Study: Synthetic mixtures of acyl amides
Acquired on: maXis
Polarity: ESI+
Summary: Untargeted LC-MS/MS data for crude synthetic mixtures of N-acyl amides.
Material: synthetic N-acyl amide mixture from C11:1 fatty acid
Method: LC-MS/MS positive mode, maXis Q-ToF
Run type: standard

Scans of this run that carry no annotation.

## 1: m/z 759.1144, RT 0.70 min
[121.065,39]
[138.090,17]
[622.029,100]
[623.027,15]
[624.037,4]

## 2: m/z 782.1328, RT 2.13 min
[144.081,100]
[145.085,12]
[161.108,18]
[162.113,4]
[622.030,18]
[623.027,4]

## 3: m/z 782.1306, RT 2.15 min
[144.080,100]
[145.084,12]
[161.108,22]
[162.110,2]
[622.031,17]
[623.034,3]

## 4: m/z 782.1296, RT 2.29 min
[144.080,100]
[145.085,11]
[161.108,17]
[162.112,3]
[622.028,20]
[623.029,3]

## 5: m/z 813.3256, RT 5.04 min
[122.027,12]
[147.116,4]
[149.132,6]
[151.982,8]
[154.000,6]
[165.126,12]
[167.145,2]
[177.997,4]
[195.021,2]
[199.113,5]
[236.165,2]
[240.143,4]
[241.031,66]
[242.033,5]
[243.028,3]
[254.173,5]
[258.151,6]
[268.136,2]
[286.148,28]
[287.154,4]
[288.164,17]
[289.160,2]
[361.160,7]
[407.167,100]
[408.170,26]
[409.169,10]
[410.168,3]

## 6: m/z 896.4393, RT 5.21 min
[148.004,21]
[314.140,100]
[315.142,15]
[316.138,6]
[457.151,3]
[605.276,3]
[607.267,14]
[608.267,3]

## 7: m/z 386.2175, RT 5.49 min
[81.070,4]
[83.085,2]
[84.045,4]
[85.053,4]
[96.044,3]
[97.063,3]
[98.060,3]
[107.087,4]
[114.054,4]
[124.037,6]
[138.055,12]
[139.037,3]
[140.036,3]
[140.070,3]
[142.050,5]
[144.066,3]
[149.133,6]
[150.137,2]
[154.050,4]
[156.064,2]
[160.060,100]
[161.063,6]
[166.048,5]
[167.035,2]
[167.143,4]
[182.046,4]
[184.060,15]
[200.055,9]
[201.056,3]
[202.071,43]
[203.077,5]
[218.067,4]
[220.081,46]
[221.085,3]
[368.208,24]
[369.210,5]

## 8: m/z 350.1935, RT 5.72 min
[184.059,13]
[266.167,3]
[291.125,3]
[304.152,4]
[350.195,100]

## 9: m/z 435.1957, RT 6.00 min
[93.071,3]
[107.084,4]
[149.007,3]
[149.133,3]
[164.015,4]
[178.031,3]
[181.043,6]
[194.030,4]
[195.035,11]
[196.042,2]
[206.028,29]
[207.031,5]
[208.043,2]
[210.022,18]
[223.053,77]
[224.058,10]
[225.053,4]
[234.023,6]
[252.033,29]
[253.037,5]
[254.027,3]
[269.060,100]
[270.063,13]
[271.058,6]

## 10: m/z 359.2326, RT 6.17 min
[112.085,5]
[130.066,11]
[146.060,33]
[149.131,8]
[158.059,100]
[159.062,10]
[175.086,8]

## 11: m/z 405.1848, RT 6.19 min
[95.086,3]
[107.085,9]
[148.020,3]
[149.134,4]
[150.039,3]
[164.016,7]
[165.024,5]
[166.031,3]
[176.017,4]
[178.032,88]
[179.033,8]
[180.030,4]
[192.011,15]
[195.059,67]
[196.064,8]
[197.056,5]
[204.010,13]
[206.028,2]
[210.023,8]
[220.042,4]
[221.038,7]
[222.022,100]
[223.026,16]
[224.020,4]
[235.076,3]
[239.048,54]
[240.050,12]
[241.038,4]
[332.164,3]
[361.198,11]
[362.201,4]
[370.147,3]

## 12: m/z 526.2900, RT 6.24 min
[138.056,4]
[140.033,4]
[144.080,100]
[145.086,11]
[155.035,4]
[156.062,4]
[161.106,11]
[181.082,9]
[182.044,13]
[197.076,5]
[199.073,7]
[200.055,6]
[268.142,4]
[278.127,6]
[281.129,4]
[296.137,4]
[342.144,29]
[343.139,7]
[366.202,5]
[508.284,8]
[526.291,6]

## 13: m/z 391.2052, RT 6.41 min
[146.058,4]
[147.067,4]
[149.005,26]
[149.133,3]
[150.009,3]
[163.022,2]
[166.032,8]
[180.012,3]
[180.047,5]
[208.043,100]
[209.046,12]
[210.039,4]
[225.070,21]
[226.072,3]

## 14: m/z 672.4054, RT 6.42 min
[116.070,81]
[117.071,6]
[121.064,5]
[123.042,4]
[137.056,4]
[181.082,4]
[208.043,36]
[225.069,40]
[226.075,3]
[236.204,6]
[253.144,4]
[282.207,100]
[283.209,19]
[304.188,6]
[326.171,5]
[335.222,4]
[341.251,10]
[389.148,4]
[391.206,33]
[391.244,11]
[392.210,3]
[393.202,12]
[393.262,4]
[394.085,4]
[394.196,4]
[394.229,6]

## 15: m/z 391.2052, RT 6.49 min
[149.005,14]
[166.032,9]
[180.047,7]
[208.043,100]
[209.045,12]
[210.040,5]
[225.069,53]
[226.072,7]
[227.066,2]

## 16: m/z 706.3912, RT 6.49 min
[104.053,22]
[133.031,14]
[149.132,7]
[150.058,100]
[151.060,6]
[152.054,6]
[208.043,28]
[209.046,4]
[225.069,66]
[226.071,7]
[227.068,2]
[268.190,23]
[269.195,3]
[270.190,7]
[298.184,3]
[316.194,37]
[317.197,9]
[391.205,39]
[392.207,10]
[393.204,3]

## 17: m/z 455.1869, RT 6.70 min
[123.040,9]
[130.064,7]
[144.080,100]
[145.086,5]
[164.081,6]
[197.071,69]
[198.072,7]
[209.068,6]
[256.105,6]
[266.140,6]
[269.105,11]
[271.124,39]
[297.102,14]
[298.132,6]
[312.110,7]
[314.128,10]
[326.130,13]
[338.133,28]
[339.129,8]
[340.145,26]
[341.150,7]
[354.174,8]
[383.200,7]
[433.208,6]

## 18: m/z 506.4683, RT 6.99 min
[107.086,4]
[111.080,3]
[123.041,3]
[129.144,3]
[149.135,4]
[156.074,4]
[177.066,3]
[181.083,2]
[224.201,79]
[225.202,13]
[238.217,11]
[252.234,76]
[253.237,15]
[254.239,3]
[263.123,4]
[266.248,5]
[267.250,4]
[277.141,3]
[279.119,4]
[289.148,3]
[293.168,3]
[295.273,5]
[297.125,2]
[323.301,5]
[488.460,4]
[489.466,5]
[490.445,4]
[506.469,100]

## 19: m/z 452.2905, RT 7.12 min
[93.067,4]
[123.042,3]
[125.072,11]
[126.053,20]
[143.078,7]
[144.080,100]
[145.083,6]
[149.134,3]
[161.107,5]
[223.094,4]
[251.125,3]
[268.144,12]
[269.127,12]
[286.156,38]
[287.162,5]
[310.223,3]
[452.291,4]

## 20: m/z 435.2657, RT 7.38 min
[91.053,5]
[107.087,6]
[123.042,7]
[174.057,7]
[174.971,6]
[252.102,100]
[253.107,19]
[269.128,40]
[270.135,5]
[285.152,5]
[433.194,7]
[435.266,19]

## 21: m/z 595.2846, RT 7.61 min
[144.080,1]
[175.981,2]
[232.168,1]
[263.013,4]
[264.138,2]
[266.140,1]
[276.157,18]
[277.160,3]
[284.154,1]
[298.126,1]
[308.127,4]
[310.142,7]
[311.151,1]
[340.101,1]
[341.103,1]
[342.116,24]
[343.119,5]
[344.116,1]
[376.091,1]
[383.149,3]
[384.126,6]
[385.136,2]
[429.150,42]
[430.153,8]
[431.144,4]
[432.149,1]
[595.285,100]

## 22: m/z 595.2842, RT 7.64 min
[175.983,4]
[232.168,3]
[263.012,4]
[264.139,4]
[276.156,23]
[277.166,5]
[284.151,3]
[308.131,6]
[309.134,2]
[310.144,7]
[311.146,2]
[342.117,36]
[343.119,5]
[344.115,4]
[368.137,2]
[383.145,4]
[384.128,10]
[385.128,1]
[429.149,66]
[430.150,9]
[431.146,4]
[509.345,1]
[595.285,100]

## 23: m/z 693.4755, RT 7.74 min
[123.042,2]
[137.057,2]
[183.065,3]
[195.097,4]
[209.083,3]
[235.136,2]
[237.109,2]
[278.223,4]
[423.198,2]
[523.351,2]
[524.355,2]
[693.476,100]

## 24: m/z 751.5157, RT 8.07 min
[163.074,3]
[193.085,4]
[195.101,3]
[197.077,3]
[291.156,3]
[293.135,3]
[329.154,7]
[443.360,38]
[444.366,4]
[749.427,3]
[751.516,100]

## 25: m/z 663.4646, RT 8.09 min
[123.041,1]
[255.238,1]
[443.359,3]
[444.361,1]
[449.847,1]
[450.339,1]
[663.465,100]

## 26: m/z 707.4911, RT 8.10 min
[255.241,2]
[443.362,15]
[444.361,5]
[542.262,2]
[707.491,100]

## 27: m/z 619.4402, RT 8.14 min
[123.041,1]
[179.065,1]
[237.146,1]
[268.990,1]
[269.933,1]
[287.946,1]
[289.944,1]
[329.161,1]
[331.954,1]
[333.949,1]
[336.950,1]
[393.970,3]
[413.973,1]
[415.972,1]
[455.979,1]
[475.997,1]
[477.987,4]
[540.003,9]
[541.005,1]
[558.016,3]
[619.438,100]

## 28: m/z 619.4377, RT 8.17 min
[123.045,3]
[163.072,2]
[270.006,2]
[287.955,2]
[331.952,2]
[333.949,2]
[363.175,2]
[371.967,2]
[391.969,2]
[393.970,3]
[413.974,3]
[415.971,5]
[455.984,10]
[457.981,5]
[475.995,7]
[477.991,17]
[540.006,35]
[541.003,3]
[558.013,11]
[619.440,100]

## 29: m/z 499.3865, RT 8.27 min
[121.105,5]
[123.042,15]
[137.053,6]
[177.088,5]
[194.086,6]
[209.077,6]
[211.063,5]
[251.127,5]
[443.359,36]
[444.358,7]
[496.531,5]
[499.389,100]

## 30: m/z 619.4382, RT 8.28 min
[181.084,5]
[193.086,4]
[197.082,4]
[221.115,4]
[248.983,3]
[251.123,3]
[290.930,4]
[291.940,4]
[331.950,8]
[351.952,4]
[353.950,4]
[393.969,13]
[395.971,4]
[413.975,8]
[415.982,8]
[455.988,7]
[457.981,4]
[475.992,9]
[477.990,21]
[540.004,55]
[541.004,5]
[558.017,25]
[619.439,100]

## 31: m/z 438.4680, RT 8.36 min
[123.041,7]
[137.054,5]
[169.048,7]
[193.084,7]
[197.080,5]
[237.107,9]
[251.126,5]
[252.231,5]
[253.105,6]
[269.259,11]
[368.395,12]
[422.438,8]
[438.468,100]

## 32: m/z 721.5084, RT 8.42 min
[123.040,4]
[123.079,2]
[137.057,3]
[221.115,3]
[295.150,2]
[327.142,2]
[345.150,3]
[721.509,100]

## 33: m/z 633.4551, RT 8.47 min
[123.040,1]
[137.057,1]
[224.201,1]
[267.109,1]
[295.150,1]
[466.396,1]
[633.453,100]

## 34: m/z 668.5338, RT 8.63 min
[123.041,2]
[137.058,2]
[144.080,3]
[156.079,7]
[157.083,1]
[158.097,3]
[181.085,2]
[184.112,1]
[193.085,1]
[196.112,1]
[197.078,2]
[197.113,2]
[209.083,3]
[223.095,3]
[237.111,1]
[253.105,1]
[267.122,1]
[294.221,2]
[295.156,2]
[295.219,1]
[296.206,1]
[307.138,1]
[316.178,2]
[322.216,13]
[323.147,1]
[323.221,5]
[327.146,1]
[329.153,1]
[339.243,16]
[340.247,4]
[482.321,2]
[483.319,1]
[500.340,1]
[665.480,7]
[666.480,4]
[668.534,100]

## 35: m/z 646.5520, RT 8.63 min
[123.041,8]
[137.058,5]
[155.069,5]
[224.200,80]
[225.204,16]
[226.180,48]
[227.186,15]
[238.218,14]
[240.197,6]
[255.121,6]
[295.273,77]
[296.277,14]
[297.254,70]
[298.259,9]
[329.156,5]
[341.162,4]
[395.268,5]
[421.183,4]
[460.426,22]
[461.416,21]
[462.408,85]
[463.407,40]
[464.404,12]
[465.398,4]
[478.438,26]
[479.446,11]
[480.417,100]
[481.422,33]
[482.420,5]
[646.553,31]

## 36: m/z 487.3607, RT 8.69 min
[113.059,4]
[121.064,6]
[181.086,5]
[484.431,5]
[487.361,100]

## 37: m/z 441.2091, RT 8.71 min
[121.100,5]
[123.042,14]
[163.073,9]
[181.086,11]
[197.073,5]
[223.094,5]
[237.106,7]
[255.119,8]
[267.117,5]
[368.385,24]
[379.134,5]
[422.435,35]
[423.439,11]
[438.467,100]
[439.239,6]
[439.467,76]

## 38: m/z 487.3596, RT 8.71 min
[121.065,11]
[123.040,11]
[123.079,4]
[137.058,3]
[209.078,4]
[485.437,6]
[487.363,100]

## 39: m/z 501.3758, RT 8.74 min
[123.037,3]
[123.081,4]
[156.075,4]
[195.098,4]
[209.077,3]
[297.134,4]
[431.342,3]
[499.255,4]
[501.377,100]

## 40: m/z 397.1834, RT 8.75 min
[123.042,39]
[144.080,100]
[209.078,64]
[395.164,39]
